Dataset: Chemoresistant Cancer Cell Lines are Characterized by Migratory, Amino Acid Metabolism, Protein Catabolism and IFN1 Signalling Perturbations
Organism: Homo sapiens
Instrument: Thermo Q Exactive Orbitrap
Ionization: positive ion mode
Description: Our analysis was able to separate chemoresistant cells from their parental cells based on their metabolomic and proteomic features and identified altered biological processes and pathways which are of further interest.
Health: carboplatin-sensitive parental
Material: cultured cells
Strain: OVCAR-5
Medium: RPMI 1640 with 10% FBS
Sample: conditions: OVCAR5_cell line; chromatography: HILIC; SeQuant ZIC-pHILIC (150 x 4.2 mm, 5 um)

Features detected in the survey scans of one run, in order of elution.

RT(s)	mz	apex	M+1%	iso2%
758	144.9637	1.3e6	-	-
758	233.9274	8.5e5	-	-
759	284.1342	9.9e5	-	-
759	213.1230	8.7e5	-	-
759	130.1589	7.1e5	-	-
760	324.8656	8.1e5	-	-
760	128.9535	8.1e5	-	-
760	146.9644	7.5e5	-	-
760	153.8597	6.4e5	-	-
760	146.9335	5.7e5	-	-
761	417.7745	2.4e6	-	-
761	161.0921	1.8e6	-	-
761	146.9920	1.3e6	-	-
761	144.9372	1.3e6	-	-
761	95.0605	1.1e6	-	-
761	208.1182	8.1e5	-	-
761	125.9536	7.0e5	-	-
761	104.9591	6.2e5	-	-
762	145.0269	1.2e6	-	-
762	314.0844	1.2e6	-	-
762	195.1224	8.6e5	-	-
762	147.0261	6.7e5	-	-
763	162.0983	2.7e6	-	-
763	162.1401	1.8e6	-	-
763	141.1136	1.6e6	-	-
763	163.1099	1.4e6	-	-
763	162.1688	9.5e5	-	-
763	262.1284	7.2e5	-	-
763	243.1088	6.1e5	-	-
764	250.0510	3.7e6	-	-
764	274.0921	1.7e6	-	-
764	349.7666	5.8e5	-	-
765	244.1291	1.0e6	-	-
766	162.0867	1.4e6	-	-
767	144.9977	1.9e6	-	-
767	162.1308	1.5e6	-	-
767	146.9961	8.4e5	-	-
767	249.1847	7.5e5	-	-
767	322.8672	6.7e5	-	-
767	174.0955	6.4e5	-	-
767	175.1190	1.0e6	-	-
767	149.0229	6.1e5	-	-
767	415.1517	5.6e5	-	-
768	385.1294	1.8e6	-	-
768	344.0908	1.4e6	-	-
768	146.9904	1.3e6	-	-
768	300.2044	6.3e5	-	-
769	112.0871	3.2e6	-	-
769	371.1129	1.0e6	-	-
769	227.1874	6.9e5	-	-
769	330.1240	6.7e5	-	-
770	144.9601	2.5e6	-	-
770	182.0646	1.7e6	-	-
770	153.0759	1.5e6	-	-
770	212.0567	1.3e6	-	-
770	182.0501	1.2e6	-	-
770	386.1456	1.2e6	-	-
770	118.0653	1.1e6	-	-
770	146.9583	1.0e6	-	-
770	182.1084	8.7e5	-	-
771	119.0494	3.3e6	-	-
771	204.0631	3.1e6	-	-
771	147.0441	2.6e6	-	-
771	340.2172	6.2e5	-	-
772	171.1130	3.5e6	-	-
772	226.0450	2.5e6	-	-
772	951.0418	2.0e6	-	-
772	285.0300	1.8e6	-	-
772	950.9302	1.6e6	-	-
772	170.0484	1.5e6	-	-
772	145.0052	1.4e6	-	-
772	343.2339	1.3e6	-	-
772	227.6770	1.3e6	-	-
772	124.0870	1.1e6	-	-
772	121.0648	6.6e5	-	-
772	220.0372	6.3e5	-	-
772	186.1241	5.7e5	-	-
773	363.1550	1.7e6	-	-
773	331.2537	1.3e6	-	-
773	298.0959	9.1e5	-	-
773	156.0768	9.0e5	-	-
773	88.0758	8.1e5	-	-
773	129.1025	7.5e5	-	-
773	665.1178	6.6e5	-	-
774	202.0825	2.6e6	-	-
774	288.2532	1.1e6	-	-
774	145.0996	9.7e5	-	-
774	130.1591	8.0e5	-	-
774	212.0680	7.5e5	-	-
774	951.2615	6.8e5	-	-
774	100.0759	5.8e5	-	-
775	174.0851	1.0e6	-	-
775	279.1589	7.0e5	-	-
775	287.0281	6.1e5	-	-
775	190.1076	5.8e5	-	-
777	144.9703	3.0e6	-	-
777	197.0897	2.9e6	-	-
777	172.1209	8.0e5	-	-
777	356.2794	7.9e5	-	-
778	145.0019	3.0e6	-	-
778	323.8505	2.0e6	-	-
778	278.1057	2.0e6	-	-
778	212.1334	1.4e6	-	-
778	276.1958	1.4e6	-	-
778	147.0010	1.3e6	-	-
778	855.7380	1.1e6	-	-
778	182.1111	9.9e5	-	-
778	212.0539	8.3e5	-	-
778	146.9567	7.4e5	-	-
778	156.1023	6.8e5	-	-
778	383.2172	6.3e5	-	-
778	247.0577	2.8e6	-	-
778	146.9683	1.3e6	-	-
778	565.2227	6.7e5	-	-
779	349.1176	2.8e6	19	-
779	1069.4227	9.4e5	-	-
780	212.0875	3.4e6	-	-
780	281.8203	1.9e6	-	-
780	276.7281	1.6e6	-	-
780	273.0407	1.3e6	-	-
780	146.9707	1.3e6	-	-
780	242.8806	1.0e6	-	-
780	212.0624	8.9e5	-	-
780	178.1226	7.7e5	-	-
780	423.1830	7.2e5	-	-
780	112.0758	7.0e5	-	-
780	146.9963	6.9e5	-	-
780	291.0216	6.8e5	-	-
780	212.1227	6.6e5	-	-
781	328.8418	2.7e6	-	-
781	290.2094	2.5e6	-	-
781	220.0639	2.3e6	-	-
781	504.7093	1.4e6	-	-
781	269.0399	1.0e6	-	-
781	488.1771	9.1e5	-	-
781	229.1183	6.9e5	-	-
782	277.0895	2.6e6	-	-
782	134.0813	2.2e6	-	-
782	106.0864	1.4e6	-	-
782	144.9344	1.1e6	-	-
782	950.5977	9.1e5	-	-
782	618.2221	8.6e5	-	-
783	144.9938	3.1e6	-	-
783	196.8845	1.4e6	-	-
783	146.9926	1.3e6	-	-
783	100.1120	6.3e5	-	-
784	144.9728	2.3e6	-	-
784	162.9846	1.7e6	-	-
784	422.1059	1.1e6	-	-
785	617.2192	2.6e6	-	-
785	144.9666	1.8e6	-	-
785	146.9586	1.3e6	-	-
785	147.0000	1.1e6	-	-
785	244.8785	9.7e5	-	-
785	212.0561	8.9e5	-	-
785	235.8679	5.7e5	-	-
786	203.1028	1.5e6	-	-
786	413.2884	7.9e5	-	-
786	228.1079	7.2e5	-	-
786	343.3055	6.8e5	-	-
786	129.0659	6.5e5	-	-
787	144.9593	2.2e6	-	-
787	401.1767	2.0e6	-	-
787	259.0924	1.8e6	-	-
787	285.2413	1.2e6	-	-
787	285.8169	1.2e6	-	-
787	222.0975	9.5e5	-	-
788	191.1030	1.7e6	-	-
788	194.0846	8.8e5	-	-
788	186.1242	6.5e5	-	-
789	233.0633	2.3e6	-	-
789	950.7089	1.2e6	-	-
789	181.0084	8.0e5	-	-
789	210.0175	7.7e5	-	-
790	399.1224	6.0e5	-	-
791	502.7114	1.5e6	-	-
791	300.2043	7.5e5	-	-
791	710.0939	6.1e5	-	-
791	855.7407	6.0e5	-	-
792	144.9920	2.5e6	-	-
792	212.8972	1.2e6	-	-
792	210.8990	1.1e6	-	-
792	315.0434	7.0e5	-	-
793	149.0271	3.6e6	-	-
793	377.1408	1.7e6	-	-
793	143.0815	7.4e5	-	-
794	174.0629	6.0e5	-	-
795	130.0863	1.6e6	-	-
795	257.1512	1.0e6	-	-
795	401.2144	5.8e5	-	-
796	144.9644	2.6e6	-	-
796	688.1116	1.3e6	32	-
796	146.9619	1.2e6	-	-
796	950.8192	1.0e6	-	-
796	147.0037	9.5e5	-	-
797	232.1657	1.3e6	-	-
797	146.9962	6.6e5	-	-
798	290.1279	1.8e6	-	-
798	282.1185	1.0e6	-	-
798	147.0764	8.4e5	-	-
